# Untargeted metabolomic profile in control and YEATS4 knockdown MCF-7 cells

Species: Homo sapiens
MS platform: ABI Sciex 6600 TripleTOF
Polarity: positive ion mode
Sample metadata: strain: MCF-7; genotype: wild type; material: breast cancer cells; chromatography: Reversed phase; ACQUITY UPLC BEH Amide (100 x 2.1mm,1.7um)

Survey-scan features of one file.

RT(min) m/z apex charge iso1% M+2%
4.76 211.083 1.9e3 - - -
4.76 351.135 1.8e3 - - -
4.76 252.062 1.5e3 - - -
4.76 60.083 1.5e3 - - -
4.76 684.235 1.4e3 - - -
4.77 203.510 1.1e4 - - -
4.77 226.115 4.2e3 - - -
4.77 248.036 1.6e3 - - -
4.77 435.089 1.2e3 - - -
4.77 296.968 1.2e3 - - -
4.78 197.063 3.6e3 - - -
4.78 217.114 2.2e3 - - -
4.78 172.949 1.4e3 - - -
4.78 419.329 1.3e3 - - -
4.79 141.070 1.2e4 - - -
4.79 279.169 4.3e3 1 29 -
4.79 214.961 3.3e3 - - -
4.79 338.979 1.5e3 - - -
4.80 243.179 1.2e4 1 13 -
4.80 170.069 1.1e4 1 14 -
4.80 130.091 3.9e3 - - -
4.80 208.177 2.0e3 - - -
4.80 354.253 1.8e3 - - -
4.80 327.019 1.2e3 - - -
4.80 283.134 1.2e3 - - -
4.80 685.239 1.2e3 - - -
4.80 664.143 1.2e3 - - -
4.80 538.189 1.2e3 - - -
4.81 218.146 7.6e3 1 16 -
4.81 122.075 3.8e3 - - -
4.81 152.075 2.4e3 - - -
4.81 237.205 2.1e3 - - -
4.81 228.143 1.4e3 - - -
4.82 303.081 2.3e3 - - -
4.82 167.096 1.6e3 - - -
4.83 285.122 2.1e3 - - -
4.84 291.074 4.1e3 - - -
4.84 198.068 4.1e3 1 19 -
4.84 269.592 3.0e3 - - -
4.84 335.105 2.4e3 1 24 -
4.84 450.171 2.4e3 - - -
4.84 236.029 2.4e3 - - -
4.84 154.022 2.2e3 - - -
4.84 318.637 1.5e3 - - -
4.84 69.859 1.4e3 - - -
4.84 403.135 1.4e3 - - -
4.84 636.266 1.4e3 1 50 -
4.84 543.182 1.3e3 1 32 -
4.84 322.199 1.2e3 1 24 -
4.84 351.096 1.2e3 - - -
4.86 368.180 1.2e4 1 32 13
4.86 68.051 1.1e4 1 6 -
4.86 123.059 8.7e3 - - -
4.86 406.141 8.7e3 - - -
4.86 271.105 4.4e3 1 16 -
4.86 326.624 4.2e3 2 36 -
4.86 499.226 4.2e3 1 32 -
4.86 422.108 4.0e3 1 19 -
4.86 559.157 3.6e3 1 25 -
4.86 192.583 3.0e3 - - -
4.86 390.163 2.7e3 - - -
4.86 138.057 2.7e3 - - -
4.86 287.102 2.6e3 - - -
4.86 115.725 2.5e3 - - -
4.86 521.200 2.2e3 - - -
4.86 386.173 2.2e3 - - -
4.86 261.102 2.2e3 - - -
4.86 195.051 2.2e3 - - -
4.86 407.139 2.0e3 - - -
4.86 428.126 1.9e3 1 23 -
4.86 414.126 1.5e3 - - -
4.86 652.242 1.4e3 1 36 -
4.86 538.180 1.4e3 - - -
4.86 388.152 1.4e3 - - -
4.86 98.062 1.2e3 - - -
4.86 273.082 1.2e3 - - -
4.87 401.265 1.8e3 - - -
4.87 367.064 1.4e3 - - -
4.87 260.135 1.2e3 - - -
4.87 158.097 1.2e3 - - -
4.88 342.111 3.3e3 - - -
4.89 172.066 1.0e4 - - -
4.89 211.076 1.0e4 1 9 -
4.89 174.130 8.4e3 - - -
4.89 84.046 4.2e3 - - -
4.89 171.081 2.4e3 - - -
4.90 123.048 4.2e3 - - -
4.90 106.089 1.6e3 - - -
4.91 366.065 4.9e3 - - -
4.91 215.146 3.3e3 - - -
4.91 481.132 1.6e3 - - -
4.91 255.154 1.2e3 - - -
4.92 300.132 8.8e3 1 12 -
4.92 110.074 3.0e3 - - -
4.92 276.135 1.5e3 - - -
4.93 175.125 3.4e3 - - -
4.93 189.083 2.8e3 - - -
4.93 156.082 2.5e3 - - -
4.94 102.094 6.3e3 - - -
4.94 213.131 5.3e3 - - -
